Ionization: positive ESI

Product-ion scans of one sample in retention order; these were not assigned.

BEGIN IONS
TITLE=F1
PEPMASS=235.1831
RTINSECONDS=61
100.9959 59
107.0502 65
110.0662 66
122.0570 56
132.9068 59
134.9439 59
140.0120 58
143.9532 62
144.9675 67
145.0170 100
149.9043 56
152.0881 57
153.0253 85
160.9713 53
161.0496 60
168.0416 53
168.9044 57
173.9332 66
174.9715 65
176.9938 80
182.9201 71
188.0623 54
188.9175 54
189.0430 56
191.8613 58
198.9223 57
198.9409 70
199.9288 57
203.9037 62
203.9406 54
216.9450 93
218.1224 59
219.9338 55
221.1011 75
221.9275 55
222.9456 72
END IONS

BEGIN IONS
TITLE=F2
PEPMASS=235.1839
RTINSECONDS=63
105.0723 29
125.9374 31
127.0096 53
127.8902 30
128.1221 28
135.9468 32
137.0629 31
140.0026 26
141.0667 27
145.0178 30
146.9149 26
149.9067 30
150.0700 28
152.9606 45
153.0222 89
154.0752 28
155.0005 26
162.0082 34
165.8994 27
168.1345 28
170.9643 28
176.9038 31
182.9387 29
185.9308 31
186.9354 35
195.0362 40
198.9177 26
200.9270 31
203.9406 35
204.9366 28
209.1000 29
216.9482 54
218.9407 100
221.0627 27
232.8719 31
232.9265 34
END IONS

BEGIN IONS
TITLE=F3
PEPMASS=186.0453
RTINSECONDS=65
96.9961 33
97.0314 33
97.9611 61
97.9964 32
100.9333 25
104.9538 31
115.9715 39
116.9281 26
118.0643 23
120.9476 27
122.9493 25
124.9455 31
124.9722 38
127.0085 80
128.9411 29
133.9801 90
134.9447 37
134.9786 27
138.9567 34
138.9754 33
140.9601 31
142.9878 100
143.9604 29
143.9843 71
145.0164 26
145.0370 31
146.0237 25
146.9824 44
156.9616 26
159.9730 25
163.9672 32
166.9727 24
172.9698 30
173.9778 37
174.9814 31
174.9888 23
END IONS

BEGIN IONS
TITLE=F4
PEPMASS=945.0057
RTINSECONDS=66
107.9684 48
358.1153 36
414.1179 38
415.9992 38
465.1686 24
622.5048 19
623.3393 13
630.3799 50
644.0091 48
667.9343 27
683.8909 46
685.9013 36
691.2123 11
715.7087 36
715.7726 36
730.3015 53
741.4823 49
768.8757 45
773.7839 16
778.3856 31
779.1021 64
779.3798 12
811.8583 37
826.6630 42
849.2399 26
854.8516 40
866.6166 56
924.2143 14
926.9510 12
929.8678 21
934.4188 13
944.9956 100
END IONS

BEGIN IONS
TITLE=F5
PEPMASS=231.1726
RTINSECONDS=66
95.0654 33
97.9932 47
100.9579 32
118.0665 32
119.0481 35
120.0839 32
120.9974 30
127.0070 93
133.9769 38
144.0010 35
145.0178 100
150.9147 33
152.9557 30
153.0788 36
158.9280 30
159.0505 42
159.9528 41
160.0988 36
161.0117 39
161.9626 31
163.0341 32
164.9268 33
169.9043 41
169.9354 46
170.0314 41
170.9669 34
174.9531 36
176.9409 38
185.9069 34
191.9936 34
194.9117 55
200.9081 35
209.9562 47
214.9537 38
215.0965 32
224.0286 33
END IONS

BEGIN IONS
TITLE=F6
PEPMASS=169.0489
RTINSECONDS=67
88.9536 40
95.0634 47
97.9616 47
112.0765 39
115.0542 7
115.9675 42
116.0489 27
116.0983 43
116.9318 100
134.9437 91
135.0988 34
138.9614 30
140.9509 31
142.0043 38
142.9830 15
152.9563 43
154.0604 30
END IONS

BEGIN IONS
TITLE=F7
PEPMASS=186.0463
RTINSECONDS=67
84.9619 24
88.9517 28
89.9549 32
97.9897 32
98.9602 28
100.9299 25
101.9535 27
106.9664 47
107.9602 26
115.8818 25
115.9685 40
116.9692 45
118.0643 22
120.9601 26
122.9511 48
124.9744 48
125.9753 27
127.0099 45
128.9637 24
129.9420 22
133.9796 78
136.9464 26
138.9520 75
138.9672 53
140.9579 32
142.9863 100
151.9924 24
156.9591 24
158.9692 26
160.9082 26
164.9702 24
166.9675 27
170.9672 25
172.9686 24
176.9899 25
178.0917 27
END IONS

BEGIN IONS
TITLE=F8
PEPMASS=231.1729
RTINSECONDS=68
89.0380 19
91.0512 22
95.0906 19
123.0286 19
127.0097 35
134.9451 30
136.9394 24
138.9684 19
139.9649 21
141.0288 30
142.0280 25
145.0187 37
145.0657 21
150.9563 18
155.9634 19
156.0777 19
157.9155 23
158.0957 22
158.9275 31
160.9089 19
162.9748 19
165.0265 22
173.0262 18
181.0225 19
185.0152 18
185.9856 20
190.9399 20
192.9600 19
194.9103 42
200.0733 100
200.9479 25
208.9360 19
214.0899 31
215.0969 66
215.9498 18
216.1007 35
END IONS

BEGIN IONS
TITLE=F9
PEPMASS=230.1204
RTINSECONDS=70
98.9859 22
105.0730 21
112.0754 23
119.0525 30
121.0657 26
123.0926 21
128.0668 21
138.1344 21
138.9074 24
140.9603 36
144.0798 24
149.0113 22
150.9612 21
152.0783 27
152.9572 41
152.9930 21
155.0030 23
155.9261 24
156.0831 24
158.0206 22
158.9257 25
163.0282 29
165.9199 24
168.9357 21
171.0684 22
173.0838 22
182.0692 29
194.9077 25
196.9447 21
200.0723 75
200.9502 39
212.9187 21
214.0900 51
215.0973 100
216.1007 59
230.1239 56
END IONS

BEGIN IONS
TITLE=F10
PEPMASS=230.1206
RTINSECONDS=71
100.9499 12
106.9637 12
107.1408 14
115.9675 14
124.9744 17
127.0086 14
128.0230 14
133.0502 12
134.9425 14
136.9534 14
136.9930 17
137.1142 13
139.9532 13
140.9225 14
144.0846 13
145.0185 12
145.0897 14
146.0309 12
156.0479 13
156.9367 13
158.0181 15
160.0938 13
165.9148 14
171.0944 15
172.0775 21
180.9261 12
182.9448 13
200.0743 56
200.1105 13
201.0748 12
204.9223 19
214.0938 13
215.0962 100
216.9336 14
217.1109 16
230.1204 51
END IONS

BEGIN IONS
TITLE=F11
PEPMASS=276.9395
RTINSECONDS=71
78.9789 48
100.9959 36
108.0905 38
116.9326 77
122.0197 37
127.0027 45
134.9420 100
137.0629 38
144.0535 53
146.0141 36
147.0862 36
148.0726 38
152.9586 44
159.1032 43
159.9320 73
160.0812 43
162.9418 88
165.0572 38
165.9892 44
172.0250 39
177.0706 37
179.0890 80
182.9330 41
183.9195 56
189.0552 49
193.9066 37
198.9639 68
200.8968 42
212.0283 40
212.9229 64
213.9220 40
219.9338 45
221.9246 47
228.8863 37
236.9433 84
268.9439 46
END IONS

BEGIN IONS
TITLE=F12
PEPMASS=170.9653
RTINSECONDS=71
95.0634 16
110.9710 15
116.9332 100
121.9383 21
123.0454 21
124.9054 8
124.9762 28
128.0523 17
129.0723 25
133.9770 23
134.9431 68
137.0676 8
145.0537 16
145.0777 18
145.9516 20
147.0042 20
147.9467 19
148.9482 16
152.9544 94
158.0156 23
161.9626 17
170.9617 18
END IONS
